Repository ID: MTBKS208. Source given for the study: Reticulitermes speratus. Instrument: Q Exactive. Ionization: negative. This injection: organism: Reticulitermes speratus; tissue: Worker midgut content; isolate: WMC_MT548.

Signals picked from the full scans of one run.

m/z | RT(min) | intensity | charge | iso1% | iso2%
489.828 | 19.58 | 1.8e4 | - | - | -
434.872 | 19.58 | 1.5e4 | - | - | -
292.987 | 19.58 | 1.5e4 | - | - | -
296.900 | 19.58 | 1.4e4 | - | - | -
358.819 | 19.58 | 1.3e4 | - | - | -
501.858 | 19.61 | 1.8e4 | - | - | -
308.907 | 19.61 | 1.5e4 | - | - | -
443.864 | 19.64 | 1.7e4 | - | - | -
601.793 | 19.64 | 1.3e4 | - | - | -
660.709 | 19.70 | 1.8e4 | - | - | -
377.867 | 19.70 | 1.3e4 | - | - | -
297.152 | 19.72 | 1.8e4 | - | - | -
426.908 | 19.75 | 2.7e4 | - | - | -
427.857 | 19.75 | 1.7e4 | - | - | -
649.419 | 19.77 | 2.0e4 | - | - | -
421.842 | 19.77 | 1.8e4 | - | - | -
494.823 | 19.80 | 1.7e4 | - | - | -
370.931 | 19.80 | 1.4e4 | - | - | -
426.838 | 19.80 | 1.3e4 | - | - | -
438.918 | 19.80 | 1.3e4 | - | - | -
301.934 | 19.84 | 1.3e4 | - | - | -
520.776 | 19.84 | 1.3e4 | - | - | -
273.881 | 19.86 | 1.6e4 | - | - | -
325.853 | 19.86 | 1.4e4 | - | - | -
440.791 | 19.86 | 1.3e4 | - | - | -
703.262 | 19.91 | 2.3e4 | - | - | -
475.810 | 19.91 | 1.9e4 | - | - | -
380.899 | 19.91 | 1.6e4 | - | - | -
410.934 | 19.91 | 1.4e4 | - | - | -
458.861 | 19.94 | 2.2e4 | - | - | -
539.823 | 19.94 | 1.7e4 | - | - | -
340.907 | 19.94 | 1.3e4 | - | - | -
447.923 | 19.98 | 1.4e4 | - | - | -
518.831 | 20.02 | 1.8e4 | - | - | -
384.883 | 20.02 | 1.7e4 | - | - | -
451.867 | 20.02 | 1.4e4 | - | - | -
348.913 | 20.02 | 1.4e4 | - | - | -
457.119 | 20.02 | 1.4e4 | - | - | -
387.893 | 20.05 | 1.6e4 | - | - | -
501.858 | 20.07 | 2.3e4 | - | - | -
